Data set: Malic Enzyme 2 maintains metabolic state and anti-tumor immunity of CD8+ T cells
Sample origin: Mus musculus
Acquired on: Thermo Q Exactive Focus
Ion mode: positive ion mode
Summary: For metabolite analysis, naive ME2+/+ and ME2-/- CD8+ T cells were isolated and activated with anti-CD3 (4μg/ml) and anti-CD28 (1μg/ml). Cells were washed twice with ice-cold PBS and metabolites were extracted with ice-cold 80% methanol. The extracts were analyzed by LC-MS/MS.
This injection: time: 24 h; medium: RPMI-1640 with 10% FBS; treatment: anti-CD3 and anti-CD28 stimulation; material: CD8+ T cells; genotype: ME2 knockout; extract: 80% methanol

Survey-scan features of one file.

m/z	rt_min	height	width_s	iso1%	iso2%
462.147	24.62	5.5e5	274	-	-
445.120	24.62	3.5e5	276	36	-
242.973	24.70	1.5e5	181	-	-
215.093	24.73	2.1e5	259	-	-
164.995	24.73	2.1e5	128	-	-
217.107	24.74	4.9e5	13	-	-
116.107	24.74	1.3e5	315	-	-
429.089	24.82	1.3e5	255	-	-
141.091	24.82	1.2e5	275	-	-
217.107	24.85	4.9e5	20	-	-
89.060	24.88	2.9e5	530	-	-
359.025	24.88	2.0e5	298	-	-
113.060	24.88	1.2e5	134	-	-
240.005	24.93	1.8e5	235	-	-
289.199	24.93	1.4e5	232	-	-
240.998	24.94	3.5e5	244	-	-
136.084	24.94	2.7e5	257	-	-
107.967	24.94	2.0e5	57	-	-
282.052	24.94	1.2e5	215	-	-
164.042	24.96	5.6e5	295	-	-
316.979	24.96	3.8e5	228	-	-
119.086	24.99	2.3e6	25	-	-
214.090	24.99	1.6e6	275	-	-
89.071	24.99	8.6e5	374	-	-
73.076	24.99	5.7e5	4	-	-
107.049	24.99	1.2e5	210	-	-
143.014	25.00	5.7e5	181	-	-
162.024	25.00	4.7e5	174	-	-
245.175	25.00	2.6e5	472	-	-
101.060	25.00	2.4e5	280	-	-
84.044	25.00	2.0e5	270	-	-
346.946	25.00	1.5e5	6	-	-
115.039	25.00	1.2e5	27	-	-
111.117	25.02	3.4e5	352	-	-
123.055	25.02	3.3e5	270	-	-
179.070	25.02	2.6e5	268	-	-
136.112	25.02	2.2e5	271	-	-
158.027	25.02	1.9e5	253	-	-
240.961	25.02	1.7e5	15	-	-
156.077	25.02	1.6e5	6	-	-
99.044	25.02	1.3e5	251	-	-
167.107	25.02	1.3e5	233	-	-
131.070	25.02	1.3e5	191	-	-
97.040	25.02	1.2e5	144	-	-
185.117	25.02	1.2e5	44	-	-
284.055	25.02	1.1e5	4	-	-
139.112	25.02	1.1e5	12	-	-
208.991	25.03	9.1e5	18	-	-
166.086	25.03	5.3e5	6	-	-
86.060	25.03	5.0e5	308	-	-
274.051	25.03	5.0e5	5	-	-
318.939	25.03	4.4e5	13	-	-
75.055	25.03	3.9e5	10	-	-
120.081	25.03	3.1e5	5	-	-
120.089	25.03	2.6e5	256	-	-
95.049	25.03	2.3e5	252	-	-
87.092	25.03	2.2e5	11	-	-
396.916	25.03	2.1e5	12	-	-
90.055	25.03	1.8e5	11	-	-
102.055	25.03	1.7e5	43	-	-
88.022	25.03	1.6e5	283	-	-
136.076	25.03	1.5e5	170	-	-
81.070	25.03	1.4e5	287	-	-
87.055	25.03	1.4e5	15	-	-
155.107	25.03	1.4e5	270	-	-
501.199	25.03	1.4e5	16	-	-
159.113	25.03	1.3e5	269	-	-
73.028	25.03	1.3e5	241	-	-
159.981	25.03	1.2e5	7	-	-
317.942	25.03	1.1e5	9	-	-
143.107	25.03	1.1e5	158	-	-
98.071	25.05	1.8e6	8	-	-
274.932	25.05	1.2e6	14	-	-
120.011	25.05	9.5e5	11	-	-
132.102	25.05	7.0e5	7	-	-
85.076	25.05	6.9e5	7	-	-
196.954	25.05	6.7e5	16	-	-
74.060	25.05	6.7e5	276	-	-
96.995	25.05	5.8e5	7	-	-
102.091	25.05	5.4e5	291	-	-
174.972	25.05	4.9e5	22	-	-
313.983	25.05	4.7e5	9	-	-
101.071	25.05	4.1e5	7	-	-
119.082	25.05	3.0e5	7	-	-
78.985	25.05	2.7e5	7	-	-
72.068	25.05	2.7e5	8	-	-
100.063	25.05	2.5e5	7	-	-
195.977	25.05	2.5e5	7	-	-
72.044	25.05	1.8e5	341	-	-
103.087	25.05	1.8e5	10	-	-
95.085	25.05	1.6e5	299	-	-
192.014	25.05	1.4e5	10	-	-
112.087	25.05	1.3e5	6	-	-
76.039	25.05	1.3e5	5	-	-
276.928	25.05	1.3e5	10	-	-
391.960	25.05	1.3e5	6	-	-
552.871	25.05	1.2e5	6	-	-
115.075	25.05	1.2e5	212	-	-
138.058	25.05	1.2e5	9	-	-
171.138	25.05	1.1e5	259	-	-
